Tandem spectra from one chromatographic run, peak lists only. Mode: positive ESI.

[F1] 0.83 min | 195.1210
{"MZ": [104.050, 105.055, 116.052, 131.060, 132.064, 133.063, 133.090, 151.098, 162.078, 193.095], "relInt": [129, 97, 41, 1000, 216, 46, 50, 40, 59, 41]}

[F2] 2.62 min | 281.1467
{"MZ": [69.917, 104.051, 106.075, 115.077, 131.059, 133.115, 135.052, 147.092, 156.890, 164.928, 175.089, 189.099, 221.071, 236.115, 240.985, 245.080, 252.122, 279.118], "relInt": [91, 146, 128, 126, 1000, 91, 106, 106, 102, 97, 135, 86, 99, 159, 93, 91, 124, 86]}

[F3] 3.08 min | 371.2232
{"MZ": [57.048, 104.045, 131.061, 132.064, 133.074, 145.097, 175.088, 180.076, 182.117, 184.892, 247.170, 257.920, 264.156, 269.102, 291.934, 309.078, 369.201, 369.254], "relInt": [76, 149, 1000, 198, 84, 78, 74, 101, 76, 68, 88, 73, 68, 74, 79, 68, 220, 74]}

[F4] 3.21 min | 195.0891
{"MZ": [53.083, 92.050, 124.054, 132.955, 145.076, 151.101, 164.110, 164.908, 165.118, 168.077, 178.069, 179.002, 195.091], "relInt": [62, 79, 65, 69, 66, 59, 66, 65, 62, 37, 51, 65, 1000]}

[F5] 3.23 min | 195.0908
{"MZ": [93.053, 113.943, 130.960, 132.957, 141.137, 171.083, 172.102, 173.035, 173.980, 195.094], "relInt": [58, 54, 102, 56, 52, 81, 40, 54, 73, 1000]}

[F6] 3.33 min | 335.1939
{"MZ": [56.085, 106.042, 123.163, 131.056, 133.071, 145.077, 160.089, 183.088, 210.925, 215.154, 216.154, 217.164, 243.150, 244.157, 279.123, 299.116, 317.183, 335.197], "relInt": [99, 89, 89, 93, 159, 121, 95, 87, 93, 231, 89, 101, 1000, 144, 110, 89, 91, 491]}

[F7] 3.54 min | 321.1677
{"MZ": [145.081, 151.111, 194.069, 232.083, 235.103, 248.106, 249.047, 251.091, 274.133, 275.124, 275.147, 290.136, 291.162, 292.166, 293.171, 303.164, 319.225, 321.169], "relInt": [70, 67, 64, 64, 105, 191, 68, 161, 106, 89, 100, 67, 1000, 167, 117, 222, 65, 218]}

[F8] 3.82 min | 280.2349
{"MZ": [95.061, 109.076, 110.077, 115.079, 120.086, 123.090, 134.064, 137.093, 146.018, 165.140, 235.218, 236.117, 236.221, 261.201, 262.130, 263.214, 264.214, 280.237], "relInt": [117, 113, 122, 111, 117, 122, 140, 129, 113, 208, 332, 135, 122, 113, 133, 1000, 316, 357]}

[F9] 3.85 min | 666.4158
{"MZ": [87.119, 133.083, 134.097, 147.145, 177.105, 219.130, 309.183, 327.197, 338.966, 345.004, 391.249, 406.872, 475.998, 521.843, 541.022, 622.031, 623.040, 666.414], "relInt": [92, 92, 96, 84, 94, 86, 96, 99, 83, 94, 94, 99, 84, 92, 90, 1000, 135, 84]}

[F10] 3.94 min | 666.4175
{"MZ": [103.073, 133.084, 137.100, 147.103, 221.129, 282.910, 350.984, 415.961, 475.989, 505.039, 513.331, 540.010, 558.026, 622.031, 623.034, 624.026, 649.400, 650.392], "relInt": [59, 60, 63, 131, 64, 72, 67, 68, 79, 58, 65, 141, 59, 1000, 116, 68, 79, 79]}

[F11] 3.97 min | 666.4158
{"MZ": [177.116, 261.040, 395.208, 410.740, 415.975, 424.987, 431.852, 458.746, 477.978, 540.010, 541.043, 542.895, 585.212, 621.529, 622.026, 623.014, 623.049, 640.108], "relInt": [128, 106, 114, 101, 101, 126, 114, 128, 106, 150, 106, 106, 128, 114, 1000, 242, 123, 130]}

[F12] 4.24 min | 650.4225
{"MZ": [103.076, 105.991, 123.055, 129.092, 144.934, 147.102, 174.088, 177.107, 222.971, 238.080, 450.829, 487.234, 508.818, 513.746, 622.027, 623.030, 623.817, 650.425], "relInt": [128, 79, 79, 69, 91, 97, 88, 110, 72, 75, 79, 73, 69, 69, 1000, 181, 78, 84]}

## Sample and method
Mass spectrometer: impact
Study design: Marine sea surface water and sea spray aerosol samples were collected over a period of weeks in a mesocosm-type study (CAICE). Surface water was extracted on C18 or carbon (CARB) solid-phase filters and compared with aerosol samples by LC-MS.
This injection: material: sea surface water; method: injection 20 uL; extract: C18 solid-phase filter
Project: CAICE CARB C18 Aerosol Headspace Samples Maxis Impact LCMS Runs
